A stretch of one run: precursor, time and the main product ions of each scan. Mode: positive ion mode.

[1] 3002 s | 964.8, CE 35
strong (>30%): 873.3 884.6
medium (5-30%): 379.3 596.2 835.4 836.8 921.7

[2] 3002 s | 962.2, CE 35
strong (>30%): 791.7 836.9 962.4

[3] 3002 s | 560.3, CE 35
strong (>30%): 369.6 395.2 491.5 514.1 528.4 542.3 560.0

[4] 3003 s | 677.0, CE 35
strong (>30%): 337.8 391.1

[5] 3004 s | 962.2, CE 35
strong (>30%): 507.7 580.9 610.7 681.1

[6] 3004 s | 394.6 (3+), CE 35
strong (>30%): 204.8 271.4 345.2 352.5 376.1 446.1 643.1 1083.9
medium (5-30%): 282.1 291.7 316.7 375.0 626.9

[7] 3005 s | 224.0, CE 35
strong (>30%): 182.9 207.1
medium (5-30%): 200.9
weak (<5%): 180.9 196.1

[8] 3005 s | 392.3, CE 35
strong (>30%): 149.0 150.0 159.3 167.0 260.5 261.8 279.8 356.9 374.7 383.4
medium (5-30%): 104.4 169.1 174.2 193.1 203.3 259.3 282.4 315.1 375.5

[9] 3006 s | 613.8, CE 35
strong (>30%): 488.5 550.4
medium (5-30%): 595.6

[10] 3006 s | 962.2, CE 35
strong (>30%): 918.9

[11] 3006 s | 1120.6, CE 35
strong (>30%): 472.3 1094.2
medium (5-30%): 570.5 692.3 990.3

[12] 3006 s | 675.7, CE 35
strong (>30%): 392.4 628.6 658.5

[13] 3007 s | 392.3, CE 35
strong (>30%): 101.0 149.0 150.1 261.1 280.2 375.2
medium (5-30%): 166.8 261.8 279.1 287.1 360.9

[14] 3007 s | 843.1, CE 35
strong (>30%): 649.1

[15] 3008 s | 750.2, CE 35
strong (>30%): 372.5 610.2 654.0 695.4 713.0 733.3 734.9 744.6
medium (5-30%): 599.1 657.4 731.9

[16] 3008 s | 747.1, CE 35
strong (>30%): 198.3 329.4 648.5 725.8 728.9

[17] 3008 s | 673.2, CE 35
strong (>30%): 387.7 657.4 661.6

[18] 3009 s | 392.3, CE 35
strong (>30%): 149.0 150.0 166.9 261.8 279.1 280.0 302.4 346.4 374.5
medium (5-30%): 131.1 140.7 157.0 168.8 189.1 205.2 241.3 249.3 260.9 263.1 268.7 319.1 323.9 325.2 333.7
weak (<5%): 196.3

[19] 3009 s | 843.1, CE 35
strong (>30%): 623.7

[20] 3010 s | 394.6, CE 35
strong (>30%): 169.1 242.2 327.0 349.1 350.4 375.9 377.4 379.6

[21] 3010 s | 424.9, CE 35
strong (>30%): 347.3 353.6 405.9 406.6 407.4 412.1
medium (5-30%): 109.6 125.0 175.0 232.6 324.7 337.2 424.9

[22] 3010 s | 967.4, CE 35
strong (>30%): 323.3 478.6 618.4 795.7

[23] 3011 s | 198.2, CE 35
strong (>30%): 68.9 81.0 82.9 92.8 97.2 107.1 111.2 121.0 123.9 139.2 170.0
medium (5-30%): 70.7 83.9 85.0 96.2 98.4 99.9 110.1 125.0 127.8 135.1 177.6 179.9 181.1
weak (<5%): 86.0 99.1

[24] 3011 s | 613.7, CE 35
strong (>30%): 517.1 566.0 573.8 575.9 577.6 597.0 598.9

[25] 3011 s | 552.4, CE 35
strong (>30%): 359.7 422.1 480.9 503.7 531.2
medium (5-30%): 370.9 432.2 455.9 471.2 534.9

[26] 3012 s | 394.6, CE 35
strong (>30%): 130.9 154.8 159.0 237.1 250.3 277.3 334.5 356.5 377.2
medium (5-30%): 335.1

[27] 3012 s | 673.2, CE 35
strong (>30%): 371.3 408.4 457.3 541.4 574.5 611.8 631.9 654.9
medium (5-30%): 558.2

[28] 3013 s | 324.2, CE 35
strong (>30%): 268.2
weak (<5%): 212.2 240.2 288.8

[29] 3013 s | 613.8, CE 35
strong (>30%): 487.3 524.9 538.0 568.1 605.6
medium (5-30%): 581.3

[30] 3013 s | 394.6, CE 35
strong (>30%): 376.3
medium (5-30%): 257.2 299.0 375.3 377.2

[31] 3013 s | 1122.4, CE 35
strong (>30%): 517.9 759.2 777.9 890.3 916.5 971.3 990.0 991.1

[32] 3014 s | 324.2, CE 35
strong (>30%): 268.2
weak (<5%): 212.1

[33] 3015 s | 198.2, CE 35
strong (>30%): 82.8 86.0 93.0 94.8 96.9 111.0 121.0 127.9 138.1 163.3 179.9
medium (5-30%): 67.1 68.9 70.9 71.8 80.8 85.0 100.0 101.9 107.3 109.2 109.8 125.0 135.2 139.3 140.4 142.3 156.1 157.0 181.3

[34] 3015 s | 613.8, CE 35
strong (>30%): 176.2

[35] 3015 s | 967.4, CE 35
strong (>30%): 877.1 893.4 920.2 929.5

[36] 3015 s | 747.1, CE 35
strong (>30%): 649.3 729.7

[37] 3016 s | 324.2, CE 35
strong (>30%): 268.1
weak (<5%): 212.1

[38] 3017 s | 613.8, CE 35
strong (>30%): 451.8 571.5 597.8
medium (5-30%): 281.9

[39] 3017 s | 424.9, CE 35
strong (>30%): 174.9 269.1 379.2 407.4
medium (5-30%): 192.1 209.0 246.7 253.2 278.1 282.2 292.4 365.6 375.0 406.1

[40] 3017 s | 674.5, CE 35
strong (>30%): 283.1 406.3 411.5 515.2 536.9 582.1 662.4

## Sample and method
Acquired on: LTQ-FT (Thermo Fisher Scientific)
This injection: blank injection
Title: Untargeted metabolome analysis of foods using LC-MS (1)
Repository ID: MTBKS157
